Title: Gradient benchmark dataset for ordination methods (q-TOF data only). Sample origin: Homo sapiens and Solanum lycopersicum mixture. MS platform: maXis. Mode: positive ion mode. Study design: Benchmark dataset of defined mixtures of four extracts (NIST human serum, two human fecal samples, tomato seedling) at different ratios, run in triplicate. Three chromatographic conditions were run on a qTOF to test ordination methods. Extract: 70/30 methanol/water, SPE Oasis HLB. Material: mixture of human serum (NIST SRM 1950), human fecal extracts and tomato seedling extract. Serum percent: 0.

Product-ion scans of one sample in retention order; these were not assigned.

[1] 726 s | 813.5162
127.110:2 141.960:2 147.118:3 159.124:2 184.020:2 184.075:16 185.077:4 223.139:2 235.174:2 243.080:2 252.179:2 265.093:2 277.222:2 281.099:2 301.145:2 317.191:3 335.134:2 335.262:4 343.904:2 349.190:2 359.143:2 393.191:2 394.265:2 481.358:7 482.365:3 497.293:2 500.200:2 513.349:3 519.296:26 532.227:2 535.293:11 536.303:2 547.349:3 811.490:4 811.592:3 813.511:100

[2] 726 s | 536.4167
121.099:39 134.095:38 135.115:77 138.136:43 149.042:33 171.991:34 179.097:45 179.144:36 195.136:59 216.004:36 219.170:36 227.186:33 237.149:40 256.250:47 259.199:45 267.950:33 282.286:36 283.107:45 283.192:100 283.246:48 284.191:58 299.304:48 309.197:45 320.328:34 373.047:34 454.776:37 462.243:33 464.305:43 476.264:84 499.739:37 507.250:42 518.393:51 519.420:38 533.370:46 533.420:66 534.261:50

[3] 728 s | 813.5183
86.086:1 109.104:2 145.104:1 146.101:1 157.138:1 163.999:1 166.991:1 175.144:1 184.073:3 184.951:1 186.947:1 197.086:1 201.046:1 297.215:1 317.216:2 318.208:1 333.236:1 336.258:1 354.293:1 381.308:2 382.299:1 393.035:1 409.321:1 476.253:1 481.359:1 497.308:1 519.213:1 519.292:16 520.294:7 535.284:10 536.289:3 651.469:1 810.545:1 811.510:1 811.563:1 813.513:100

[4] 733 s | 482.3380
123.050:2 157.989:3 162.987:2 164.900:3 165.099:5 167.966:4 169.010:3 169.989:3 171.035:3 179.077:2 185.094:3 186.064:13 187.043:2 187.070:6 191.105:2 199.146:3 217.178:3 227.105:13 235.094:3 263.130:3 265.111:2 283.258:4 290.128:3 295.164:3 295.220:3 318.247:3 319.260:50 320.266:8 364.168:4 383.184:3 399.313:3 411.255:3 479.354:3 482.340:100

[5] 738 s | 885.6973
454.342:100 455.346:35 456.350:5 885.688:11

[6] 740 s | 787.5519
128.087:1 173.042:1 177.129:1 184.074:19 185.080:2 187.115:1 203.179:1 220.181:1 277.204:1 281.075:1 307.227:1 312.287:2 313.287:1 330.095:1 335.259:1 357.276:5 358.282:1 379.308:1 395.255:11 396.261:2 397.273:2 398.276:1 403.273:1 415.286:3 454.318:1 497.334:1 524.502:8 525.512:5 526.474:1 526.518:2 771.549:3 772.545:1 785.505:1 785.545:1 785.598:1 787.549:100

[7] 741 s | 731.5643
109.096:9 119.087:11 134.976:7 147.121:12 161.131:8 163.147:10 167.116:14 173.126:7 175.112:7 175.151:6 184.073:36 189.164:8 195.139:8 215.180:15 221.154:6 229.194:9 239.178:6 243.211:10 247.168:10 249.178:9 261.172:7 263.095:6 277.184:6 355.259:11 356.265:6 357.278:100 358.280:32 360.281:6 451.222:6 532.463:6 618.425:6 619.472:15 624.344:6 713.519:6 716.549:6 729.501:9

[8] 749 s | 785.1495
86.887:2 115.077:3 139.109:2 147.991:3 161.132:3 174.007:2 184.073:100 185.078:7 189.169:3 204.189:2 219.177:5 230.203:2 262.154:2 275.200:4 301.177:2 312.293:4 335.256:13 337.277:2 349.234:5 359.023:3 413.268:5 421.064:2 453.332:2 461.090:2 507.505:4 524.505:31 525.512:15 526.510:2 532.243:3 597.487:2 609.455:7 621.348:2 639.050:2 766.520:3 783.526:3 785.145:35

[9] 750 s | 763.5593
84.047:4 147.119:4 149.132:4 163.151:4 184.075:53 185.077:13 187.143:4 207.137:4 209.151:5 213.165:6 219.170:4 231.174:4 245.154:4 247.177:4 303.238:4 309.257:24 313.270:3 319.246:4 322.219:4 337.255:32 338.256:7 339.267:7 341.297:4 355.263:100 356.266:25 357.227:6 357.279:47 358.280:4 371.172:4 373.271:27 374.273:4 642.402:4 727.536:6 728.539:6 760.564:7 761.548:4

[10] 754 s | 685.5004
105.074:10 109.100:9 112.997:7 122.032:8 137.103:9 163.147:8 177.164:8 190.166:8 191.142:6 195.007:9 197.078:7 199.004:6 201.162:6 203.178:12 205.162:10 207.169:6 217.194:10 218.194:6 227.123:10 228.125:15 241.192:10 279.235:6 294.199:7 297.107:6 313.274:12 321.214:6 323.142:7 349.196:8 412.750:6 526.299:8 573.484:18 683.523:6 685.491:100

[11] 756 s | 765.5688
95.087:5 133.099:5 145.102:9 147.117:5 149.136:5 159.118:4 163.147:8 173.136:5 184.075:16 193.122:5 215.176:11 235.205:6 247.168:6 261.182:4 275.196:7 295.201:4 309.256:64 310.264:15 311.269:5 335.260:13 336.262:5 337.203:5 337.253:19 338.255:7 339.268:9 355.264:88 356.265:15 357.278:86 358.280:23 373.212:4 373.273:100 374.273:22 375.279:13 391.286:45 392.288:16 587.452:4

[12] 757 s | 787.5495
93.072:4 107.092:4 109.099:3 123.043:3 149.092:5 151.070:3 158.131:3 165.129:3 184.073:100 185.025:3 185.078:5 187.135:3 201.165:3 235.156:3 261.227:4 266.288:4 269.871:3 275.200:17 305.201:3 312.297:3 313.296:4 335.257:9 349.244:6 365.209:3 373.277:3 381.300:3 413.267:10 506.487:3 511.288:4 524.439:4 524.503:26 525.511:14 526.501:4 609.451:5 785.515:3 787.546:74

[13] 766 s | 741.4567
81.068:3 93.065:3 117.964:4 135.116:7 139.076:4 164.919:3 187.153:6 213.158:3 216.150:3 233.894:4 235.113:3 243.087:4 263.240:3 275.193:5 277.184:4 301.149:3 306.277:12 307.234:4 335.145:3 335.270:3 357.173:4 358.173:4 385.196:3 485.208:3 491.262:52 492.170:3 492.265:16 561.392:3 571.473:4 613.438:4 619.450:4 621.893:3 629.437:10 667.415:3 739.575:3 741.454:100

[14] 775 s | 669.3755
149.132:3 155.064:2 286.024:23 287.033:3 288.023:5 306.281:100 307.139:2 307.281:23 313.169:2 318.052:8 320.053:5 321.203:2 346.090:6 364.098:9 365.096:2 366.096:4 390.102:4 407.198:2 412.340:2 496.465:4 497.468:2 539.998:2 622.014:5 667.478:2

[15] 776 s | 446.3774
95.082:3 105.072:3 107.087:4 109.100:2 136.087:5 137.098:4 147.114:2 149.097:9 149.130:2 151.077:3 161.097:2 163.111:6 164.082:17 165.091:100 166.095:4 167.071:3 173.095:3 175.115:3 177.093:12 177.129:4 187.109:4 188.088:4 189.090:9 189.126:6 191.109:10 199.120:3 203.106:8 205.120:29 217.122:5 219.136:5 220.145:2 231.139:5 233.161:4 427.363:4 428.369:38 429.367:11

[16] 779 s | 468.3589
84.081:2 165.092:5 180.068:3 186.064:34 187.073:6 193.072:3 207.090:2 218.076:2 259.031:3 273.064:2 305.277:11 306.288:4 322.821:3 379.317:3 413.803:5 448.300:4 468.357:100

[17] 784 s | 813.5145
101.055:2 145.102:3 147.119:3 165.125:2 180.098:2 184.073:25 186.085:4 203.051:2 219.022:2 240.098:2 259.218:2 263.095:2 286.123:2 303.107:2 317.207:2 337.273:3 354.753:2 373.237:2 384.329:2 394.772:2 508.294:2 519.292:13 520.301:4 521.306:4 535.290:9 536.292:8 560.391:2 681.506:3 778.479:2 810.517:2 811.528:3 813.512:100

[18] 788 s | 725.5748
81.072:1 121.104:2 133.098:2 149.103:1 159.116:2 183.042:2 219.049:1 251.126:2 261.221:2 263.245:1 277.181:2 331.156:2 335.261:2 336.237:2 337.274:2 349.192:3 363.291:5 364.294:2 367.319:5 381.304:4 400.201:1 484.455:1 549.446:1 573.493:2 595.490:2 597.482:7 598.491:4 600.400:1 611.476:2 613.479:3 665.543:2 685.512:2 722.532:1 723.452:2 723.528:3 725.569:100

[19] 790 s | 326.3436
103.075:7 116.112:13 119.088:10 128.110:7 139.991:5 158.160:5 221.114:6 237.869:6 256.266:78 257.273:19 267.080:6 267.114:9 284.286:7 285.272:8 285.304:6 326.340:100

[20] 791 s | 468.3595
97.102:2 109.102:3 139.953:2 144.998:2 147.121:2 159.009:2 160.075:5 165.096:2 167.097:2 179.068:2 181.048:2 185.043:2 186.065:30 187.066:3 189.005:2 197.051:2 204.079:3 223.091:2 224.019:2 279.195:2 280.131:2 305.083:3 305.285:11 306.291:2 339.132:2 341.182:2 341.311:2 342.185:2 343.191:2 399.792:2 407.227:2 408.366:2 413.793:2 465.348:2 466.338:2 468.358:100

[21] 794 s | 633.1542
137.131:1 207.139:1 223.066:4 224.065:3 225.058:4 226.041:2 227.045:1 277.182:3 283.049:1 285.014:2 286.011:3 287.005:4 288.002:1 299.061:5 300.064:3 301.059:4 302.060:1 304.060:1 344.002:1 355.073:5 356.071:3 357.069:7 358.070:2 359.012:2 360.028:1 361.031:2 362.023:1 372.103:1 373.094:1 376.073:1 519.388:1 520.420:1 545.254:2 573.246:2 631.440:1 633.150:100

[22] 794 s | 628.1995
149.042:3 167.055:11 207.034:6 223.063:83 224.062:11 225.044:50 226.044:10 227.039:4 266.999:16 277.175:3 281.052:11 282.054:6 285.010:58 286.010:15 287.010:10 297.081:5 299.063:70 300.062:18 301.059:7 303.024:8 341.017:8 355.070:100 356.069:27 357.067:12 358.060:4 359.029:27 360.029:9 361.034:6 371.102:20 372.103:6 373.076:4 374.084:4 429.090:5 430.096:6 431.100:3 445.121:4

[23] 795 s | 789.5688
184.073:2 337.277:1 357.274:1 358.279:1 359.296:1 397.271:5 398.274:1 415.217:1 415.281:7 416.284:1 789.561:100

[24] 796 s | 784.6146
135.119:3 147.123:2 181.118:3 184.073:83 185.074:4 191.158:2 195.137:2 201.159:2 215.174:5 221.152:3 237.187:2 244.160:2 261.184:3 275.204:2 321.261:5 339.269:3 340.272:3 355.259:2 357.279:100 358.281:20 359.283:2 463.288:2 465.201:2 466.274:2 713.564:2 731.557:3

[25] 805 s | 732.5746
134.981:18 147.115:13 149.136:6 158.081:10 175.149:15 176.148:9 177.129:6 177.166:6 184.074:42 185.076:9 189.160:7 201.165:17 202.168:6 215.154:6 215.177:10 221.151:8 229.158:9 229.196:9 231.184:6 244.210:6 247.173:8 249.185:6 261.186:7 275.199:7 304.186:8 318.202:7 338.258:8 339.267:18 340.266:9 357.282:69 358.283:29 414.298:100 415.304:27 416.305:11 619.473:19 620.471:7

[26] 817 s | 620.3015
269.937:3 287.947:3 289.944:4 290.928:3 329.958:3 331.954:7 351.959:4 373.964:3 393.970:14 413.977:9 415.973:10 455.989:14 457.983:5 459.216:7 460.227:6 461.233:12 462.234:3 473.234:3 475.995:16 477.990:27 505.222:3 519.243:2 533.256:8 534.257:3 540.005:70 541.009:7 558.018:24 559.021:3 561.285:100 562.289:35 563.292:5 575.265:3 589.282:4 593.277:14 594.277:5 620.298:6

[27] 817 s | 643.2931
133.102:6 137.099:7 144.100:6 164.090:7 191.181:6 215.054:6 219.134:5 228.174:6 240.237:7 247.090:6 282.284:6 309.240:6 333.204:6 338.334:6 395.711:6 405.285:7 414.206:7 461.273:7 517.378:5 519.411:6 523.177:5 528.838:5 612.491:6 643.288:100

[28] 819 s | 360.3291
79.004:5 98.062:7 117.070:6 119.083:6 123.110:6 165.113:6 168.863:5 218.860:6 310.826:6 360.325:100

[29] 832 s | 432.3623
135.078:6 150.067:2 151.076:33 152.081:10 163.073:2 163.110:4 164.082:21 165.087:6 173.096:4 176.080:2 177.091:7 189.093:16 190.093:2 191.107:100 192.110:12 203.108:3 205.122:6 295.297:2

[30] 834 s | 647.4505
134.031:6 139.063:6 149.131:6 151.073:7 155.990:6 165.092:6 165.159:6 195.094:6 203.110:11 203.883:5 214.164:7 264.256:6 298.180:6 311.294:6 327.293:6 329.163:7 335.184:59 336.181:9 352.265:5 368.938:5 377.282:6 391.206:18 645.416:6 645.488:30 647.445:100

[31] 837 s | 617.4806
107.082:11 127.986:8 133.104:7 225.993:9 235.151:7 244.166:8 246.976:7 248.911:8 261.138:7 267.931:10 289.944:11 331.952:16 335.223:22 336.941:7 338.242:7 351.974:7 373.970:13 375.257:8 385.790:7 393.974:15 413.976:11 415.968:10 455.990:19 457.225:7 457.984:10 475.995:23 477.996:23 478.978:7 534.422:8 540.004:86 558.012:40 615.418:13 617.475:100

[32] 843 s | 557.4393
103.052:6 107.084:16 142.075:6 147.115:9 158.968:7 165.096:10 183.142:6 189.101:6 238.160:8 283.171:6 293.242:6 425.349:6 472.725:6 557.441:100

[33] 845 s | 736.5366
103.036:1 105.067:1 121.102:1 164.071:2 179.101:1 184.071:2 209.091:1 211.156:1 265.254:2 272.262:2 277.218:2 282.283:4 283.283:1 293.181:1 300.291:2 307.227:1 313.206:1 320.250:2 334.235:1 342.281:3 342.773:1 347.227:1 363.221:1 492.290:1 536.496:2 554.502:3 555.518:1 572.539:2 595.333:1 597.483:1 612.465:1 617.467:1 620.466:1 627.461:3 640.500:1 736.532:100

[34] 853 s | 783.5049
184.073:100 185.075:4 505.276:2 519.292:3 783.499:23

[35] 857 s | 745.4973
111.120:13 131.093:15 135.119:16 149.130:20 151.149:15 165.104:13 177.165:14 183.065:17 184.071:72 188.910:12 200.005:12 203.050:15 216.183:14 243.076:20 273.228:12 299.075:15 306.311:14 307.220:20 310.246:13 311.225:12 437.214:13 491.262:100 492.268:24 495.288:44 496.300:19 550.514:23 551.529:25 575.499:16 576.509:14 577.446:19 618.435:14 619.414:15 620.480:14 664.047:13 743.534:13 743.593:12

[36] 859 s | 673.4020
121.100:3 131.072:2 140.111:2 155.010:3 156.135:3 159.120:2 195.001:2 208.063:6 216.068:2 263.212:3 277.217:3 286.023:2 288.036:2 290.044:4 300.263:2 308.294:100 309.263:3 309.299:29 310.259:3 316.071:3 317.068:3 318.038:2 319.041:2 334.084:18 335.086:7 336.082:5 348.088:2 355.260:3 360.291:2 494.489:3 641.372:8 642.382:5 643.367:7 644.359:2 671.381:2 671.503:4

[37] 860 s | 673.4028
141.129:4 156.139:8 170.155:5 175.153:4 199.152:3 200.163:5 215.180:4 231.175:3 234.156:3 237.111:3 245.046:3 245.225:5 281.248:3 284.300:7 288.038:5 308.297:100 309.248:5 309.301:28 317.961:3 334.086:17 336.084:6 337.254:5 353.249:5 355.269:16 356.264:4 357.269:3 357.286:4 365.121:3 391.242:3 494.493:4 495.480:4 641.378:9 642.384:4 643.358:4 671.478:6 671.550:3

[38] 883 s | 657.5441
97.099:4 107.086:4 109.102:4 121.103:4 125.021:9 133.095:5 135.113:5 147.118:10 149.131:7 161.134:6 163.147:5 193.121:4 195.136:6 201.164:5 209.189:3 215.179:10 217.196:4 229.195:6 235.171:3 243.213:7 247.168:6 247.244:11 249.184:5 261.187:10 265.254:13 283.266:7 284.269:3 339.270:5 357.214:4 357.279:100 358.281:35 359.286:3 375.247:5 376.249:3 401.267:66 402.268:14

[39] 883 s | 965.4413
167.068:5 188.061:3 213.047:4 294.136:4 489.280:3 519.289:13 520.299:7 622.045:4 626.112:3 688.144:4 797.416:9 797.515:100 798.517:54 799.416:3 799.530:12 800.506:3 801.451:3

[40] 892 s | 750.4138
109.099:4 121.098:6 147.115:5 149.134:7 153.091:4 159.135:4 163.150:6 173.133:7 177.112:4 193.161:4 195.135:6 221.161:4 225.129:4 239.229:7 243.211:7 261.221:21 277.220:5 292.171:4 301.221:5 311.258:4 313.276:52 314.279:9 315.226:4 317.244:6 335.260:42 389.251:5 461.307:4 573.474:5 608.431:4 693.354:4 709.384:100 710.380:42 711.382:49 712.387:12 717.520:4 747.519:4
